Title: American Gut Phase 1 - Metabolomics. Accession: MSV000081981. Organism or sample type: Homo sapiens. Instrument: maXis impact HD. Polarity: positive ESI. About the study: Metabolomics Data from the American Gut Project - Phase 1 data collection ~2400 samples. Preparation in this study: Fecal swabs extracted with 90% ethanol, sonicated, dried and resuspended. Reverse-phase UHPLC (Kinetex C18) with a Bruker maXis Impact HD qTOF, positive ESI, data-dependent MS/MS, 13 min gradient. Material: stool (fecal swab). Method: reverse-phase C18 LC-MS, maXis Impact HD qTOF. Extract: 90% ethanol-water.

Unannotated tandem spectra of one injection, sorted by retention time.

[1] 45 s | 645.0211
195.108/999 432.440/749 462.755/749 389.434/704 498.321/636 512.007/636 394.428/567 398.424/567
382.007/522 125.032/500 185.002/500 394.971/500 559.000/500 545.861/431

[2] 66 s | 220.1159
220.118/999 184.092/144 90.054/135 202.101/128 98.021/80 124.074/75 85.069/51 131.067/50
174.977/45 203.106/44 180.054/41 116.027/38 148.095/38 160.095/38

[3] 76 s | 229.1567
163.946/999 100.995/584 183.125/523 132.096/415 146.101/415 204.964/369 183.106/353 155.968/277
205.011/261 187.081/246

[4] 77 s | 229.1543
229.156/999 204.965/432 163.939/351 182.955/223 129.050/216 209.985/216 123.080/203 129.948/175
146.923/162 167.066/162 183.141/162 95.085/155 177.014/149 186.957/149

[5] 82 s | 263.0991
263.097/999 261.136/116 113.068/94 217.045/94 130.998/91 241.123/91 205.010/86 199.095/76
232.137/72 232.076/69 198.124/67 245.079/64 194.020/62 186.007/57

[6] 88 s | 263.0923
263.095/999 231.067/104 232.080/104 261.133/97 246.976/74 159.123/69 241.011/63 224.793/61
222.902/59 238.894/59 170.965/54 195.975/54 149.064/50 173.080/50

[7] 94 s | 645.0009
601.122/999 115.032/970 483.082/911 622.001/911 385.095/823 535.064/793 543.345/735 254.825/676
436.842/676 640.300/617 487.150/588 525.855/470 575.276/470

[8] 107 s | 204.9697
188.070/999 146.059/268 144.079/197 142.063/123 118.064/115 159.089/64 132.078/54 170.063/44
119.068/41 117.058/28 163.027/28 99.065/27 189.060/27 145.065/24

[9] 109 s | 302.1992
302.199/999 102.092/231 123.118/116 243.919/91 145.940/88 197.119/88 149.130/85 175.033/73
211.956/70 212.854/67 226.028/64 253.985/64 283.180/61 93.051/58

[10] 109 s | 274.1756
129.099/999 157.098/455 100.081/366 195.032/346 231.081/326 259.109/326 93.073/247 270.008/247
152.108/237 199.047/237 180.945/228 213.986/218 142.161/208 175.066/198

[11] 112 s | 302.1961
302.199/999 102.091/563 123.116/312 158.120/124 300.155/108 192.977/102 112.027/94 300.197/94
242.117/92 85.069/86 283.066/81 249.121/78 129.110/73 194.998/73

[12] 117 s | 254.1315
239.149/999 133.086/609 89.058/427 103.038/231 131.069/145 207.123/138 177.113/122 87.039/121
235.119/82 221.134/65 213.921/59 200.950/55 219.128/53 239.979/52

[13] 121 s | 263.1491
261.130/999 258.041/157 158.116/140 244.112/131 175.103/123 245.091/123 86.098/118 150.059/118
163.149/110 221.036/102 181.084/97 181.040/72

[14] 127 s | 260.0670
225.952/999 226.958/999 260.065/999 225.986/850 232.067/638 229.096/595 112.075/531 198.038/531
198.061/489 145.045/361

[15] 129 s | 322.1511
303.143/999 322.156/340 304.148/129 276.900/103 284.915/88 171.042/76 220.999/73 283.034/71
299.957/68 206.963/66 277.029/64 320.132/59 225.065/54 124.076/51

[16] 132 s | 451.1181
451.121/999 221.166/110 271.147/110 265.093/103 269.105/103 297.002/103 353.960/99 205.071/96
298.119/96 340.053/96 213.143/92 299.815/92 195.083/89 147.052/86

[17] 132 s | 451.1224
451.126/999 331.169/208 211.007/112 250.180/93 264.271/87 256.087/81 364.086/81 257.014/79
423.359/79 449.126/79 273.061/76 163.121/73 366.019/70 295.111/67

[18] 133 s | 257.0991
257.096/999 239.158/113 201.981/100 235.075/84 223.048/79 133.088/76 238.050/71 186.009/68
197.113/68 138.076/60 171.028/60 171.013/52 240.075/47

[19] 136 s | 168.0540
168.055/999 139.052/133 84.959/113 126.044/87 148.058/76 123.038/45 146.039/40 155.053/37
144.004/36 145.003/30 160.055/25 100.991/23 151.096/23 125.981/22

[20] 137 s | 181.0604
181.058/999 154.048/242 136.041/139 163.051/111 137.041/95 155.051/64 119.031/45 108.041/44
95.963/37 136.956/37 153.005/34 97.966/33 177.988/33

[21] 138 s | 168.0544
168.052/999 84.957/213 133.036/160 139.048/158 155.044/87 163.028/87 143.992/82 120.977/68
79.055/63 125.985/63 116.964/60 126.047/58 152.041/58 144.959/55

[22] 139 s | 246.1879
86.095/999 87.100/168 132.100/105 246.191/78 167.035/59 185.119/53 222.936/50 113.040/46
194.076/46 202.113/40 184.967/37 218.855/30 124.110/29 141.006/29

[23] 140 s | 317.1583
317.158/999 86.094/728 173.118/489 133.083/375 123.149/364 201.148/364 199.154/354 315.093/354
259.116/333 203.136/312 275.275/291 239.867/281 215.140/260 310.945/250

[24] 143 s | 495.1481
495.146/999 375.201/67 493.227/62 239.080/41 493.127/40 359.068/32 415.115/32 418.462/32
445.446/32 338.960/31 148.077/30 412.004/30 350.135/28 85.097/27

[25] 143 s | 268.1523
136.074/999 158.114/947 258.082/920 250.975/894 102.054/868 201.231/842 146.070/815 253.105/815
98.098/762 119.089/657 133.101/657 126.090/631 204.032/605 150.077/552

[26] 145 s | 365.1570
363.163/999 176.107/58 337.199/50 223.054/41 319.138/41 250.127/40 169.094/37 268.955/37
248.134/36 171.132/35 187.056/35 86.100/31 243.136/31 251.152/31

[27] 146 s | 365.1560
365.157/999 363.161/547 305.163/36 220.208/15 249.125/14 252.981/14 191.025/13 304.671/13
245.108/13 262.159/12 290.130/12 345.177/12 282.189/11 124.137/11

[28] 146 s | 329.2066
133.085/999 327.201/888 89.059/778 177.112/350 134.088/125 239.149/87 221.137/82 90.062/81
283.176/75 329.206/55 178.114/41 87.043/29 284.177/22 107.069/21

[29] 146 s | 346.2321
327.200/999 89.059/387 133.085/377 328.204/258 177.112/160 344.228/53 329.205/44 221.139/41
134.089/38 283.175/33 239.148/24 90.062/24 183.077/21 178.114/16

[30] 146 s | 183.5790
161.064/999 163.029/472 181.038/207 126.045/173 148.057/138 139.050/136 159.970/124 154.967/83
122.040/67 113.963/65 120.051/55 160.056/55 151.025/53 139.136/51
